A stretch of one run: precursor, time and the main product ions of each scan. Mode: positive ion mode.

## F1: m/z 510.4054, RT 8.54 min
    [60.083,8%]
    [81.072,5%]
    [86.099,24%]
    [104.110,100%]
    [125.004,12%]
    [149.101,13%]
    [151.081,5%]
    [165.096,6%]
    [184.079,9%]
    [510.407,39%]

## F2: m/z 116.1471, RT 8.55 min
    [70.067,3%]
    [72.083,3%]
    [74.099,50%]
    [98.099,15%]
    [116.147,100%]

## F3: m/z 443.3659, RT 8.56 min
    [55.056,39%]
    [57.072,27%]
    [69.072,100%]
    [81.072,65%]
    [83.088,45%]
    [95.088,59%]
    [109.105,34%]
    [123.121,24%]
    [139.080,41%]
    [165.096,34%]

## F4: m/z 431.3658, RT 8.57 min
    [55.056,13%]
    [69.072,20%]
    [81.072,12%]
    [83.088,13%]
    [95.088,15%]
    [149.101,24%]
    [151.080,100%]
    [165.096,13%]
    [177.096,17%]
    [191.113,22%]

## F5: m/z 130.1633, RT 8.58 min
    [57.072,11%]
    [74.099,13%]
    [78.001,5%]
    [87.007,21%]
    [88.115,47%]
    [113.967,3%]
    [130.163,100%]

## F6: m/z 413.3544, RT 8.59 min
    [69.072,29%]
    [95.088,21%]
    [149.101,32%]
    [151.080,100%]
    [165.096,72%]
    [177.096,21%]
    [189.133,24%]
    [191.113,35%]
    [205.129,51%]
    [413.353,68%]

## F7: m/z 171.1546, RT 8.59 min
    [55.056,15%]
    [72.047,98%]
    [83.088,28%]
    [89.074,100%]
    [100.115,5%]
    [171.154,97%]

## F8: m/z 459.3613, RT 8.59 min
    [55.056,11%]
    [69.072,24%]
    [81.072,15%]
    [95.088,13%]
    [109.105,12%]
    [149.101,16%]
    [165.096,100%]
    [177.097,16%]
    [423.378,14%]
    [441.350,13%]

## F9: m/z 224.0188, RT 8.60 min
    [79.057,19%]
    [93.073,56%]
    [97.972,32%]
    [113.967,100%]
    [121.069,27%]
    [131.978,20%]
    [141.963,49%]
    [159.974,53%]
    [165.060,32%]
    [200.978,19%]

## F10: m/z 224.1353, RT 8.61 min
    [72.939,18%]
    [79.057,22%]
    [93.073,56%]
    [97.972,30%]
    [113.967,100%]
    [131.979,20%]
    [141.963,57%]
    [159.974,67%]
    [165.060,30%]
    [224.135,72%]

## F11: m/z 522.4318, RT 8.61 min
    [69.072,18%]
    [81.072,14%]
    [93.073,9%]
    [95.088,11%]
    [149.101,10%]
    [165.096,100%]
    [205.129,9%]
    [413.354,9%]
    [441.348,51%]
    [459.359,76%]

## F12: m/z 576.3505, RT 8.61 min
    [81.072,10%]
    [91.057,4%]
    [119.089,100%]
    [123.121,16%]
    [133.069,14%]
    [263.136,8%]
    [531.291,9%]

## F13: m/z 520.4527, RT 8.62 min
    [57.072,18%]
    [69.072,13%]
    [71.088,13%]
    [95.088,21%]
    [107.089,19%]
    [145.105,16%]
    [299.210,13%]
    [317.222,18%]
    [439.371,44%]
    [457.381,100%]

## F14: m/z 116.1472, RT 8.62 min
    [70.067,3%]
    [72.083,4%]
    [74.099,50%]
    [98.099,13%]
    [100.115,2%]
    [116.147,100%]

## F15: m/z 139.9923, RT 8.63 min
    [55.031,11%]
    [57.937,7%]
    [58.067,100%]
    [69.072,13%]
    [70.067,18%]
    [72.083,11%]
    [83.063,43%]
    [97.079,9%]
    [116.975,22%]
    [123.095,7%]

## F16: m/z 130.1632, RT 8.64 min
    [57.072,10%]
    [74.099,11%]
    [78.001,4%]
    [87.007,18%]
    [88.115,41%]
    [113.967,4%]
    [130.163,100%]

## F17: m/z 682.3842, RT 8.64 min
    [57.072,29%]
    [83.052,36%]
    [147.121,22%]
    [175.020,7%]
    [337.034,30%]
    [393.097,14%]
    [525.197,19%]
    [581.260,46%]
    [637.324,100%]
    [682.384,8%]

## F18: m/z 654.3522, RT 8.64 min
    [57.072,50%]
    [83.052,54%]
    [91.057,10%]
    [147.121,39%]
    [175.021,8%]
    [337.034,33%]
    [393.098,16%]
    [525.196,13%]
    [581.260,46%]
    [637.325,100%]

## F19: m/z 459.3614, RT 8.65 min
    [55.056,9%]
    [69.072,19%]
    [81.072,13%]
    [95.088,14%]
    [109.105,10%]
    [149.101,17%]
    [165.096,100%]
    [177.096,10%]
    [205.129,13%]
    [441.349,22%]

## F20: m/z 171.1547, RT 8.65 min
    [55.056,17%]
    [72.047,100%]
    [83.088,28%]
    [89.074,84%]
    [100.115,9%]
    [171.154,79%]

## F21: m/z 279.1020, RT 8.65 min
    [67.056,9%]
    [81.072,7%]
    [95.088,9%]
    [109.105,4%]
    [149.028,26%]
    [173.057,4%]
    [201.053,25%]
    [206.233,2%]
    [219.064,34%]
    [279.102,100%]

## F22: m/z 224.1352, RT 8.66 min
    [56.944,23%]
    [93.073,52%]
    [97.972,30%]
    [113.967,100%]
    [131.979,23%]
    [141.963,69%]
    [159.974,62%]
    [165.060,27%]
    [200.978,24%]
    [224.135,80%]

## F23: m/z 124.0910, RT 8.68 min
    [69.029,3%]
    [83.063,17%]
    [93.109,3%]
    [124.091,100%]

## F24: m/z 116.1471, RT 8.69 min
    [70.067,3%]
    [72.083,3%]
    [74.099,46%]
    [98.099,14%]
    [100.115,2%]
    [116.147,100%]

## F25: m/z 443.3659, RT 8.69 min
    [67.056,11%]
    [69.072,21%]
    [81.072,31%]
    [95.088,10%]
    [105.073,10%]
    [109.105,17%]
    [121.105,10%]
    [149.101,13%]
    [165.096,70%]
    [443.365,100%]

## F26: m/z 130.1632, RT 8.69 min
    [57.072,10%]
    [74.099,10%]
    [78.001,4%]
    [87.007,20%]
    [88.115,42%]
    [113.967,4%]
    [130.163,100%]

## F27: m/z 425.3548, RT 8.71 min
    [55.056,10%]
    [69.072,17%]
    [81.072,24%]
    [95.088,13%]
    [105.073,8%]
    [109.104,22%]
    [123.121,10%]
    [137.100,10%]
    [165.096,100%]
    [425.353,15%]

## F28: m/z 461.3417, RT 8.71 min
    [69.072,12%]
    [81.072,28%]
    [95.088,18%]
    [109.105,13%]
    [149.101,13%]
    [165.096,100%]
    [167.076,9%]
    [177.096,9%]
    [205.129,9%]
    [443.370,12%]

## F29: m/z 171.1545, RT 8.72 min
    [55.056,20%]
    [72.047,86%]
    [83.088,19%]
    [89.074,77%]
    [100.115,8%]
    [110.075,4%]
    [111.095,12%]
    [113.111,12%]
    [154.139,5%]
    [171.154,100%]

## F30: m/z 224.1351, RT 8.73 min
    [72.939,26%]
    [93.073,51%]
    [97.972,30%]
    [113.967,100%]
    [131.979,24%]
    [141.963,58%]
    [155.979,23%]
    [159.974,63%]
    [165.060,33%]
    [224.135,79%]

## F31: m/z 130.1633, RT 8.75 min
    [57.072,8%]
    [74.026,2%]
    [74.099,11%]
    [78.001,4%]
    [86.099,2%]
    [87.007,12%]
    [88.115,39%]
    [113.967,3%]
    [130.163,100%]

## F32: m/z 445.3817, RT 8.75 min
    [67.056,4%]
    [81.072,4%]
    [109.104,4%]
    [137.100,10%]
    [149.101,30%]
    [165.096,100%]

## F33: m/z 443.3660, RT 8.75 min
    [55.056,23%]
    [67.056,25%]
    [69.072,35%]
    [81.072,60%]
    [83.088,19%]
    [95.088,43%]
    [107.089,19%]
    [109.105,25%]
    [165.096,100%]
    [443.362,46%]

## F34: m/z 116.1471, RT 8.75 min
    [70.067,6%]
    [72.083,4%]
    [74.099,47%]
    [98.099,17%]
    [100.115,3%]
    [116.147,100%]

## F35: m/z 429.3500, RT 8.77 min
    [55.056,9%]
    [69.072,16%]
    [81.072,18%]
    [95.088,19%]
    [149.100,16%]
    [165.060,100%]
    [165.096,41%]
    [191.113,11%]
    [205.129,12%]
    [429.350,15%]

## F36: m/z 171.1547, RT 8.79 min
    [55.056,19%]
    [72.047,100%]
    [83.088,25%]
    [89.074,89%]
    [100.115,11%]
    [171.155,99%]

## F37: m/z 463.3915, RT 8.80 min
    [55.056,9%]
    [69.072,26%]
    [81.072,9%]
    [83.088,10%]
    [109.104,8%]
    [149.101,8%]
    [165.096,100%]
    [177.096,6%]
    [205.128,10%]
    [427.369,27%]

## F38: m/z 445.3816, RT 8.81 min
    [55.056,13%]
    [57.072,9%]
    [69.072,33%]
    [81.072,10%]
    [83.088,14%]
    [149.101,25%]
    [165.096,100%]
    [191.112,8%]
    [205.128,14%]
    [427.369,25%]

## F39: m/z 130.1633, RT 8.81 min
    [55.056,2%]
    [57.072,10%]
    [70.067,2%]
    [72.083,7%]
    [74.099,9%]
    [78.001,2%]
    [87.007,10%]
    [88.115,37%]
    [113.967,2%]
    [130.163,100%]

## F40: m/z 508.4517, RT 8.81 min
    [69.072,23%]
    [81.072,6%]
    [83.088,11%]
    [95.088,6%]
    [97.104,6%]
    [149.101,10%]
    [163.117,6%]
    [165.096,99%]
    [205.128,12%]
    [427.370,100%]

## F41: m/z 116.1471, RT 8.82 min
    [57.072,2%]
    [70.067,5%]
    [72.083,5%]
    [74.099,47%]
    [75.058,3%]
    [98.099,18%]
    [100.115,3%]
    [116.147,100%]

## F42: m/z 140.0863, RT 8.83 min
    [55.031,15%]
    [58.067,100%]
    [69.072,10%]
    [70.067,18%]
    [72.083,9%]
    [74.099,7%]
    [83.063,40%]
    [96.084,6%]
    [116.975,18%]
    [123.096,11%]

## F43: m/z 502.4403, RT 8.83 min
    [69.072,6%]
    [83.088,5%]
    [95.089,5%]
    [107.089,9%]
    [109.104,5%]
    [121.068,5%]
    [275.208,5%]
    [289.189,8%]
    [317.257,31%]
    [457.381,100%]

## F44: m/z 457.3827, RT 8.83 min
    [57.072,10%]
    [81.072,9%]
    [83.088,8%]
    [95.088,8%]
    [107.089,18%]
    [109.104,8%]
    [121.068,13%]
    [289.189,14%]
    [317.257,46%]
    [457.381,100%]

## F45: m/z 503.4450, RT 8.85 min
    [85.104,7%]
    [107.089,10%]
    [192.093,6%]
    [317.257,19%]
    [318.261,19%]
    [457.382,55%]
    [458.385,100%]

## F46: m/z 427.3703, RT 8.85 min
    [55.056,11%]
    [69.072,37%]
    [81.072,7%]
    [83.088,11%]
    [137.100,8%]
    [149.101,10%]
    [165.096,100%]
    [191.112,7%]
    [205.129,10%]
    [427.369,13%]

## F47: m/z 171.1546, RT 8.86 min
    [55.056,23%]
    [72.047,94%]
    [83.088,32%]
    [89.074,83%]
    [97.037,4%]
    [100.115,15%]
    [111.095,7%]
    [113.111,15%]
    [154.138,6%]
    [171.154,100%]

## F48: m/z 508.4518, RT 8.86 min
    [55.056,5%]
    [57.072,5%]
    [69.072,20%]
    [81.072,4%]
    [83.088,9%]
    [149.100,6%]
    [163.117,5%]
    [165.096,81%]
    [205.129,9%]
    [427.370,100%]

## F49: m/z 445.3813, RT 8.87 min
    [55.056,11%]
    [57.072,8%]
    [69.072,27%]
    [81.072,10%]
    [83.088,12%]
    [149.101,10%]
    [163.117,7%]
    [165.096,100%]
    [205.128,14%]
    [427.370,28%]

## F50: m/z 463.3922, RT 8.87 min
    [55.056,11%]
    [57.072,7%]
    [69.072,28%]
    [81.072,8%]
    [83.088,11%]
    [149.101,10%]
    [165.096,100%]
    [191.112,7%]
    [205.129,14%]
    [427.370,58%]

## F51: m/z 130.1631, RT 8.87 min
    [57.072,8%]
    [59.062,15%]
    [72.083,62%]
    [74.099,13%]
    [85.079,21%]
    [87.007,11%]
    [87.094,8%]
    [88.115,39%]
    [113.075,14%]
    [130.163,100%]

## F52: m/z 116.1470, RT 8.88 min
    [60.046,2%]
    [70.067,4%]
    [72.083,4%]
    [74.099,44%]
    [81.072,3%]
    [98.099,21%]
    [116.147,100%]

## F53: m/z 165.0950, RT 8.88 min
    [81.047,15%]
    [83.027,24%]
    [83.063,38%]
    [107.064,28%]
    [122.075,46%]
    [123.083,19%]
    [124.091,100%]
    [137.100,22%]
    [148.092,27%]
    [165.096,60%]

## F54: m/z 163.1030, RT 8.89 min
    [54.036,48%]
    [81.047,57%]
    [82.055,51%]
    [95.063,6%]
    [122.075,100%]
    [123.083,50%]
    [136.091,15%]
    [140.086,12%]
    [163.103,60%]

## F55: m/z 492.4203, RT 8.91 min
    [55.056,10%]
    [57.072,11%]
    [69.072,30%]
    [81.072,7%]
    [83.088,15%]
    [95.088,8%]
    [97.104,8%]
    [151.080,15%]
    [167.075,51%]
    [429.349,100%]

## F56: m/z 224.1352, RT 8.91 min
    [56.944,18%]
    [93.073,29%]
    [97.972,26%]
    [113.967,100%]
    [131.978,19%]
    [141.963,45%]
    [155.979,17%]
    [159.974,50%]
    [165.060,16%]
    [224.135,42%]

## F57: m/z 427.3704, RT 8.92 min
    [55.056,9%]
    [57.072,8%]
    [69.072,17%]
    [81.072,9%]
    [83.088,12%]
    [137.100,8%]
    [165.096,100%]
    [191.113,8%]
    [205.128,9%]
    [427.369,16%]

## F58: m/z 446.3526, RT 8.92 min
    [55.056,14%]
    [69.072,25%]
    [83.088,14%]
    [150.072,14%]
    [151.080,71%]
    [165.096,100%]
    [166.100,30%]
    [191.113,17%]
    [428.331,14%]
    [446.351,54%]

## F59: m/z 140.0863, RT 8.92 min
    [55.031,9%]
    [58.067,100%]
    [69.072,15%]
    [70.067,18%]
    [72.083,11%]
    [83.063,42%]
    [97.080,5%]
    [98.087,8%]
    [116.975,23%]
    [123.096,5%]

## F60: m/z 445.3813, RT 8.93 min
    [55.056,14%]
    [69.072,24%]
    [81.072,8%]
    [83.088,14%]
    [149.101,11%]
    [163.117,10%]
    [165.096,100%]
    [191.113,8%]
    [205.129,9%]
    [427.370,11%]

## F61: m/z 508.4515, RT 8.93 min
    [55.056,9%]
    [69.072,17%]
    [83.088,10%]
    [137.100,5%]
    [149.101,6%]
    [165.096,100%]
    [177.096,6%]
    [205.128,10%]
    [427.369,56%]
    [445.381,25%]

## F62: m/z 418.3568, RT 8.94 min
    [69.072,9%]
    [81.072,7%]
    [95.088,5%]
    [109.104,6%]
    [136.056,16%]
    [137.064,46%]
    [138.072,16%]
    [150.072,6%]
    [177.096,35%]
    [400.345,100%]

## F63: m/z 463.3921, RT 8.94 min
    [55.056,14%]
    [69.072,21%]
    [81.072,8%]
    [83.088,14%]
    [95.089,8%]
    [97.104,8%]
    [149.101,9%]
    [165.096,100%]
    [205.129,11%]
    [427.370,27%]

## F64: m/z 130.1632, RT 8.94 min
    [57.072,8%]
    [59.062,4%]
    [70.067,3%]
    [72.083,10%]
    [74.099,11%]
    [85.079,3%]
    [86.099,2%]
    [87.007,7%]
    [88.115,34%]
    [130.163,100%]

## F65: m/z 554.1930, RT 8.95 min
    [73.049,94%]
    [91.060,69%]
    [223.070,49%]
    [225.050,100%]
    [267.006,21%]
    [283.040,17%]
    [285.018,44%]
    [299.071,48%]
    [355.080,57%]
    [371.112,44%]

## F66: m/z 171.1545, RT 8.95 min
    [55.056,18%]
    [72.047,100%]
    [83.088,31%]
    [89.074,88%]
    [100.115,20%]
    [171.154,95%]

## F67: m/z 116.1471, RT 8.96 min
    [70.067,4%]
    [72.083,6%]
    [74.099,49%]
    [81.072,4%]
    [98.099,21%]
    [116.147,100%]

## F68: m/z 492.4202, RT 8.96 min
    [55.056,17%]
    [57.072,10%]
    [69.072,45%]
    [81.072,10%]
    [83.088,20%]
    [97.104,13%]
    [151.080,23%]
    [167.075,86%]
    [207.108,12%]
    [429.349,100%]

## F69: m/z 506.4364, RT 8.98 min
    [81.072,22%]
    [95.089,13%]
    [107.089,10%]
    [109.105,14%]
    [149.100,11%]
    [165.096,100%]
    [177.096,10%]
    [205.128,18%]
    [415.335,9%]
    [443.364,78%]

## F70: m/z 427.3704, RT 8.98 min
    [69.072,18%]
    [81.072,9%]
    [83.088,9%]
    [109.105,7%]
    [137.100,7%]
    [151.080,7%]
    [163.117,6%]
    [165.096,100%]
    [205.128,8%]
    [427.370,24%]

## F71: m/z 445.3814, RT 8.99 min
    [55.056,13%]
    [69.072,22%]
    [81.072,9%]
    [83.088,13%]
    [97.104,8%]
    [149.101,12%]
    [165.096,100%]
    [203.113,8%]
    [205.129,11%]
    [427.370,17%]

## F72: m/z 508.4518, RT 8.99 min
    [55.056,13%]
    [69.072,10%]
    [83.088,8%]
    [139.862,8%]
    [165.096,100%]
    [203.113,7%]
    [244.751,7%]
    [287.121,8%]
    [427.370,53%]
    [445.378,21%]

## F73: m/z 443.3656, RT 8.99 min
    [69.072,8%]
    [81.072,11%]
    [95.088,11%]
    [109.105,11%]
    [149.100,11%]
    [165.096,100%]
    [177.096,8%]
    [191.112,7%]
    [205.128,15%]
    [443.364,12%]

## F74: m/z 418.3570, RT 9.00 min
    [81.073,11%]
    [121.069,13%]
    [136.056,35%]
    [137.064,87%]
    [138.072,33%]
    [150.072,12%]
    [151.080,9%]
    [177.096,68%]
    [400.345,86%]
    [418.357,100%]

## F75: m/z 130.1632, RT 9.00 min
    [57.072,10%]
    [74.099,13%]
    [87.007,6%]
    [88.115,39%]
    [130.163,100%]

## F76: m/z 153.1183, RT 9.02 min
    [70.067,38%]
    [71.063,15%]
    [85.079,20%]
    [95.063,27%]
    [110.075,45%]
    [111.083,23%]
    [111.095,33%]
    [112.090,100%]
    [136.091,22%]
    [153.118,60%]

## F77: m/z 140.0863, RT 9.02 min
    [58.031,19%]
    [58.067,25%]
    [70.067,6%]
    [83.063,9%]
    [97.079,6%]
    [98.074,100%]
    [99.058,21%]
    [122.075,40%]
    [123.095,7%]
    [140.086,46%]

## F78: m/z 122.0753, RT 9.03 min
    [54.036,25%]
    [56.051,4%]
    [64.020,3%]
    [81.047,59%]
    [82.051,3%]
    [82.055,10%]
    [95.063,14%]
    [104.074,6%]
    [105.073,5%]
    [122.075,100%]

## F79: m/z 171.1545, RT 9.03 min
    [55.056,27%]
    [59.062,4%]
    [72.047,94%]
    [72.083,5%]
    [83.088,25%]
    [89.074,88%]
    [100.115,28%]
    [113.111,17%]
    [154.139,11%]
    [171.154,100%]

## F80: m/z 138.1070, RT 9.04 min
    [56.051,54%]
    [70.067,4%]
    [82.068,5%]
    [83.063,8%]
    [95.063,16%]
    [96.059,16%]
    [97.043,6%]
    [97.079,22%]
    [121.080,12%]
    [138.107,100%]

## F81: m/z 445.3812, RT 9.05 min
    [55.056,14%]
    [69.072,29%]
    [81.072,17%]
    [83.088,13%]
    [95.088,16%]
    [107.089,12%]
    [109.105,13%]
    [165.096,100%]
    [191.113,18%]
    [427.370,46%]

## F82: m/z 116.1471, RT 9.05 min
    [70.067,3%]
    [71.088,2%]
    [72.083,3%]
    [74.099,43%]
    [81.072,2%]
    [98.099,23%]
    [116.147,100%]

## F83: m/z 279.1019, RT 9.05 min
    [67.056,5%]
    [81.072,4%]
    [108.048,3%]
    [109.909,4%]
    [124.091,4%]
    [149.028,24%]
    [173.057,7%]
    [201.053,34%]
    [219.064,51%]
    [279.102,100%]

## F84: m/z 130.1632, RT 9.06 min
    [57.072,10%]
    [59.062,2%]
    [70.067,2%]
    [72.083,9%]
    [74.099,10%]
    [87.007,5%]
    [88.115,39%]
    [130.163,100%]

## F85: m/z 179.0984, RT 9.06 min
    [56.015,6%]
    [68.052,18%]
    [69.047,10%]
    [95.063,41%]
    [110.075,10%]
    [111.095,6%]
    [136.091,8%]
    [137.086,100%]
    [138.107,6%]
    [179.099,31%]

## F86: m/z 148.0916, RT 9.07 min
    [66.036,39%]
    [67.031,14%]
    [80.052,7%]
    [105.073,6%]
    [107.064,100%]
    [108.072,6%]
    [125.075,5%]
    [148.091,75%]

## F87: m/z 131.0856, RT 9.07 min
    [59.062,4%]
    [72.083,8%]
    [73.086,6%]
    [85.079,100%]
    [86.099,7%]
    [87.007,18%]
    [88.007,12%]
    [88.115,7%]
    [89.118,9%]
    [97.013,8%]

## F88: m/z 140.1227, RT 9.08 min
    [55.031,5%]
    [58.067,100%]
    [69.072,11%]
    [70.067,20%]
    [72.083,10%]
    [74.099,11%]
    [83.063,38%]
    [116.976,17%]
    [123.095,9%]
    [140.122,7%]

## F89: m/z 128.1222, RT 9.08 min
    [59.062,10%]
    [70.067,77%]
    [85.079,32%]
    [111.095,100%]
    [128.122,11%]

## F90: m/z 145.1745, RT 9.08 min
    [62.931,39%]
    [100.115,39%]
    [103.959,5%]
    [121.970,100%]

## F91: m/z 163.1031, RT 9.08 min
    [54.036,61%]
    [81.047,61%]
    [82.055,60%]
    [95.063,6%]
    [122.075,100%]
    [123.083,43%]
    [136.091,16%]
    [140.086,10%]
    [163.103,55%]

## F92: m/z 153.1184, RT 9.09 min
    [70.067,29%]
    [71.063,12%]
    [85.079,18%]
    [95.063,23%]
    [110.075,31%]
    [111.083,18%]
    [111.095,28%]
    [112.090,100%]
    [136.091,23%]
    [153.118,69%]

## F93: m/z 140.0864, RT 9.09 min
    [55.031,10%]
    [58.067,100%]
    [69.072,9%]
    [70.067,18%]
    [72.083,10%]
    [74.099,14%]
    [83.063,34%]
    [98.074,11%]
    [116.976,12%]
    [123.095,9%]

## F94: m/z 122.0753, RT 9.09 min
    [54.036,11%]
    [56.051,3%]
    [68.052,2%]
    [81.047,35%]
    [82.055,6%]
    [95.063,7%]
    [104.074,3%]
    [105.048,2%]
    [105.073,3%]
    [122.075,100%]

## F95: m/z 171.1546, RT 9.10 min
    [55.056,27%]
    [60.058,7%]
    [72.047,100%]
    [83.088,31%]
    [89.074,92%]
    [100.115,32%]
    [111.095,9%]
    [113.111,20%]
    [154.138,14%]
    [171.154,94%]

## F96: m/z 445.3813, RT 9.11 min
    [55.056,17%]
    [57.072,16%]
    [69.072,30%]
    [81.072,15%]
    [83.088,20%]
    [149.101,18%]
    [165.096,100%]
    [191.112,13%]
    [205.129,21%]
    [427.370,59%]

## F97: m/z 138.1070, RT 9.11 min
    [56.051,75%]
    [70.067,9%]
    [81.047,8%]
    [83.063,8%]
    [95.063,22%]
    [96.058,12%]
    [97.042,9%]
    [97.079,27%]
    [121.080,19%]
    [138.107,100%]

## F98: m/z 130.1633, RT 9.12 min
    [57.072,11%]
    [59.062,4%]
    [72.083,13%]
    [74.099,13%]
    [85.079,6%]
    [87.007,5%]
    [88.115,40%]
    [113.075,3%]
    [113.111,2%]
    [130.163,100%]

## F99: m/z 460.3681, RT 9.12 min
    [109.104,6%]
    [121.069,7%]
    [136.093,12%]
    [137.100,7%]
    [164.088,30%]
    [165.096,100%]
    [205.129,9%]
    [414.361,10%]
    [442.357,14%]
    [460.368,59%]

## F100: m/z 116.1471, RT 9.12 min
    [56.051,2%]
    [58.067,2%]
    [60.046,2%]
    [70.067,5%]
    [72.083,5%]
    [74.099,45%]
    [81.072,4%]
    [98.099,24%]
    [100.115,2%]
    [116.147,100%]

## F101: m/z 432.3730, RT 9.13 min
    [95.088,6%]
    [105.073,4%]
    [122.076,6%]
    [123.084,7%]
    [150.072,19%]
    [151.080,100%]
    [152.088,6%]
    [191.112,18%]
    [414.362,63%]

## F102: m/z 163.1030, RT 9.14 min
    [54.036,65%]
    [81.047,70%]
    [82.055,62%]
    [95.063,7%]
    [122.075,100%]
    [123.083,39%]
    [136.091,15%]
    [140.086,8%]
    [163.103,60%]

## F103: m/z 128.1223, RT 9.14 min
    [59.062,8%]
    [70.067,58%]
    [85.079,31%]
    [111.095,100%]
    [128.122,14%]

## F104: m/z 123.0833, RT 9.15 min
    [54.036,5%]
    [81.047,8%]
    [82.055,100%]
    [83.063,8%]
    [123.084,56%]

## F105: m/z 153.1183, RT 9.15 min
    [70.067,24%]
    [71.063,13%]
    [85.079,16%]
    [95.063,19%]
    [110.075,38%]
    [111.083,19%]
    [111.095,29%]
    [112.090,100%]
    [136.091,30%]
    [153.118,76%]

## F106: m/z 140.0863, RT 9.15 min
    [58.031,20%]
    [58.067,42%]
    [71.063,9%]
    [81.047,8%]
    [83.063,13%]
    [97.079,11%]
    [98.074,100%]
    [99.058,18%]
    [122.075,41%]
    [140.086,31%]

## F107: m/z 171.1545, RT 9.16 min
    [55.056,20%]
    [72.047,80%]
    [72.083,7%]
    [83.088,18%]
    [89.074,86%]
    [100.115,25%]
    [101.988,5%]
    [111.095,8%]
    [113.111,10%]
    [171.154,100%]

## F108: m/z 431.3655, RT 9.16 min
    [69.072,21%]
    [83.088,15%]
    [95.088,15%]
    [105.073,9%]
    [149.100,11%]
    [151.080,100%]
    [167.075,10%]
    [177.096,17%]
    [191.112,23%]
    [414.362,10%]

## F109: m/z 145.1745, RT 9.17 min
    [62.931,40%]
    [100.115,38%]
    [121.970,100%]

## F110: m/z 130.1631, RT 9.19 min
    [57.072,12%]
    [59.062,8%]
    [72.083,24%]
    [74.099,13%]
    [85.079,10%]
    [87.007,9%]
    [88.115,37%]
    [112.054,4%]
    [113.074,5%]
    [130.163,100%]

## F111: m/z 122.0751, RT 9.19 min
    [54.036,14%]
    [56.051,18%]
    [57.035,6%]
    [64.069,3%]
    [81.047,34%]
    [95.063,6%]
    [104.074,14%]
    [105.073,9%]
    [122.075,100%]

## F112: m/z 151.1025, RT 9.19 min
    [68.052,5%]
    [69.047,14%]
    [83.063,9%]
    [93.047,8%]
    [109.079,6%]
    [110.075,47%]
    [111.083,100%]
    [124.091,11%]
    [134.076,10%]
    [151.102,60%]

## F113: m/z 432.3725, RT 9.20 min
    [95.088,4%]
    [105.073,4%]
    [122.076,8%]
    [123.084,7%]
    [150.072,24%]
    [151.080,100%]
    [152.088,6%]
    [191.113,22%]
    [414.362,79%]

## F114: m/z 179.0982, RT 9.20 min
    [68.052,6%]
    [95.063,23%]
    [97.043,9%]
    [110.075,5%]
    [120.060,4%]
    [136.091,7%]
    [137.087,100%]
    [138.107,10%]
    [162.108,6%]
    [179.098,29%]

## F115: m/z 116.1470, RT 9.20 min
    [60.046,2%]
    [70.067,5%]
    [72.083,5%]
    [74.099,48%]
    [81.072,3%]
    [98.100,25%]
    [116.147,100%]

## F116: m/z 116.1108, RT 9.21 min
    [70.067,11%]
    [72.083,9%]
    [74.099,100%]
    [81.072,7%]
    [98.100,65%]
    [116.111,26%]

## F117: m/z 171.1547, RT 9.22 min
    [55.056,15%]
    [72.047,100%]
    [72.083,7%]
    [83.088,23%]
    [89.074,84%]
    [100.115,38%]
    [111.095,11%]
    [113.111,16%]
    [154.138,12%]
    [171.154,93%]

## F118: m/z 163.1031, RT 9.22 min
    [54.036,100%]
    [81.047,75%]
    [82.055,85%]
    [95.063,12%]
    [97.079,5%]
    [122.075,74%]
    [123.083,22%]
    [136.091,14%]
    [140.086,5%]
    [163.103,25%]

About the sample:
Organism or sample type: Mus musculus
Instrument: Q Exactive
Study: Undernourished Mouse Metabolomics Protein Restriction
